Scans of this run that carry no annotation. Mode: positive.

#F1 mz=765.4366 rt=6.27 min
strong (>30%): 624.505
medium (5-30%): 623.501

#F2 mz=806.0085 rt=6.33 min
strong (>30%): 785.590 184.073
medium (5-30%): 792.597 786.622 786.568 784.577 747.585 747.541 747.500 746.465 185.073 125.005 86.108
weak (<5%): 785.542 784.619 623.497 502.323

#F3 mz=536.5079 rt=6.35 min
strong (>30%): 518.500 262.255
medium (5-30%): 536.502 518.485 281.061 280.261
weak (<5%): 250.249

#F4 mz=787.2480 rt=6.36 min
strong (>30%): 184.073
medium (5-30%): 785.594 784.110 579.534 186.078 185.076
weak (<5%): 504.341 125.001 86.098

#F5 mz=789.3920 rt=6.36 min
strong (>30%): 604.535 186.078 185.079 184.074
medium (5-30%): 733.478 604.568 188.085 187.080 87.101 86.100

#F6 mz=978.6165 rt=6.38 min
strong (>30%): 784.585
medium (5-30%): 978.614 184.073

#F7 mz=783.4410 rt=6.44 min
strong (>30%): 184.073
medium (5-30%): 185.076
weak (<5%): 781.075 772.574 125.001

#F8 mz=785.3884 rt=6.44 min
strong (>30%): 184.074
medium (5-30%): 185.077
weak (<5%): 783.100 125.000

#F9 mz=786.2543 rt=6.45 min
strong (>30%): 184.074
medium (5-30%): 185.077 125.000
weak (<5%): 783.080 86.099

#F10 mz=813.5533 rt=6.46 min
strong (>30%): 628.537 186.077 185.077 184.073
medium (5-30%): 628.602 628.580 627.543 627.524 341.301 203.179 187.091

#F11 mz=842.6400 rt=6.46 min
strong (>30%): 784.586
medium (5-30%): 842.632 184.073

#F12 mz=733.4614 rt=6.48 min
strong (>30%): 184.074
medium (5-30%): 186.078 185.077
weak (<5%): 731.600 715.600 125.000

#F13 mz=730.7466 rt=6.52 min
strong (>30%): 589.517 184.073
weak (<5%): 713.592 185.075 124.998

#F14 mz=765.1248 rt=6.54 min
strong (>30%): 579.534
medium (5-30%): 705.473 580.541 184.072
weak (<5%): 624.511 623.497 579.580 570.530 340.270 327.292 184.082

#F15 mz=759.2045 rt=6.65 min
strong (>30%): 184.074
medium (5-30%): 185.076
weak (<5%): 740.625 125.001

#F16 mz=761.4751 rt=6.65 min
strong (>30%): 185.076 184.074
medium (5-30%): 759.174 125.000
weak (<5%): 86.099

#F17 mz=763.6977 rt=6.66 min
strong (>30%): 186.078 185.076 184.074
medium (5-30%): 761.174
weak (<5%): 187.081 125.000

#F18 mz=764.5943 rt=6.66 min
strong (>30%): 764.597 579.533
medium (5-30%): 186.078 185.076 184.073
weak (<5%): 623.504 187.080 125.001

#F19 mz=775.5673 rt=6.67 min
strong (>30%): 634.527 391.280 390.276 386.275 385.274
medium (5-30%): 757.540 509.283
weak (<5%): 633.518 508.292 447.302 384.062 293.305 292.298 198.087 184.073 145.100

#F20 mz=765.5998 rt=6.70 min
strong (>30%): 765.597 580.536
medium (5-30%): 579.534 184.072
weak (<5%): 624.501 186.078 185.076

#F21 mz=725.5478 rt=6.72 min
strong (>30%): 584.512 365.265 364.261 362.277 361.273
medium (5-30%): 707.516 583.510 485.284 267.288 203.179
weak (<5%): 723.230 484.280 438.300 360.127 337.298 337.271 331.284 280.274 279.268 270.229 269.225 266.283 204.181 131.086 129.056 121.102 119.085

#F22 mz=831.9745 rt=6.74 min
strong (>30%): 810.590 184.073
medium (5-30%): 812.595 811.619 811.595 786.593 772.578 772.551 186.076 185.077
weak (<5%): 828.989

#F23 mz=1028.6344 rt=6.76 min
strong (>30%): 834.597 184.073
medium (5-30%): 1028.649 835.596 185.075

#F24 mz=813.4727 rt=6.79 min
strong (>30%): 185.076 184.073
medium (5-30%): 810.596 186.078 125.000
weak (<5%): 811.035 524.374 187.080

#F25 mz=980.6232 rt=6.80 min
strong (>30%): 786.597
medium (5-30%): 980.620 184.073

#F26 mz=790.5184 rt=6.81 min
strong (>30%): 186.077 185.077 184.073
medium (5-30%): 788.099 605.554 187.080
weak (<5%): 124.999

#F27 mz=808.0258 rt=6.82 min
strong (>30%): 787.605 786.605 786.586 651.556 651.537 184.073
medium (5-30%): 788.621 787.581 185.075
weak (<5%): 86.099

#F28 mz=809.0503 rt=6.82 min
strong (>30%): 749.513 625.513 603.542 184.074
medium (5-30%): 806.108 787.617 146.983
weak (<5%): 623.554 185.079 86.097

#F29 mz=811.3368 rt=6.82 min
strong (>30%): 184.074
medium (5-30%): 185.077
weak (<5%): 125.000 86.099

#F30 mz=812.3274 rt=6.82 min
strong (>30%): 184.073
medium (5-30%): 185.076
weak (<5%): 186.079 125.000

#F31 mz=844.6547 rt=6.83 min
strong (>30%): 786.598 184.074
weak (<5%): 836.625 836.605

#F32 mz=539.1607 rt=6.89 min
strong (>30%): 539.162 522.144 418.039 283.047 282.051
medium (5-30%): 522.122 506.129 506.102 343.015 328.965 327.963 284.048 281.052 149.063 147.067
weak (<5%): 520.510 417.043 344.016 329.960 301.063 284.066 264.271 224.071 223.076 221.076 74.049 73.050

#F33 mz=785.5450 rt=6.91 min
strong (>30%): 184.073
medium (5-30%): 185.076
weak (<5%): 186.079 125.000

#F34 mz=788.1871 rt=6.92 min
strong (>30%): 184.074
medium (5-30%): 185.077 125.000
weak (<5%): 786.600 785.100 86.098

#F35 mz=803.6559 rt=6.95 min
strong (>30%): 803.654 184.073
medium (5-30%): 745.592
weak (<5%): 801.121 801.064 785.674 745.544 744.599 465.347 451.327 437.309 416.283 387.286 186.072 185.079

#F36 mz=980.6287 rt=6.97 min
strong (>30%): 786.599
medium (5-30%): 980.629 184.074

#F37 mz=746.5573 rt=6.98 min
strong (>30%): 605.539 184.074
medium (5-30%): 604.536
weak (<5%): 744.239 603.534 185.077 125.001

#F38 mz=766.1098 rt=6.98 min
strong (>30%): 746.616 184.074
medium (5-30%): 605.549 604.540 591.559 580.529 481.355
weak (<5%): 580.538 185.070 125.019 125.002

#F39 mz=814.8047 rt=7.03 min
strong (>30%): 185.077 184.074
medium (5-30%): 812.035 186.078
weak (<5%): 125.001

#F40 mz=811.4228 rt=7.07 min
strong (>30%): 184.073
medium (5-30%): 185.077
weak (<5%): 125.002

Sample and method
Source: Homo sapiens
Study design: Plasma from obese breast cancer survivors in a clinical weight loss study (low carbohydrate or low fat diet) was profiled by LC-MS, alongside rat plasma and mammary fat pad tissue from a parallel weight loss model.
This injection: method: QTOF positive mode; material: plasma
Study: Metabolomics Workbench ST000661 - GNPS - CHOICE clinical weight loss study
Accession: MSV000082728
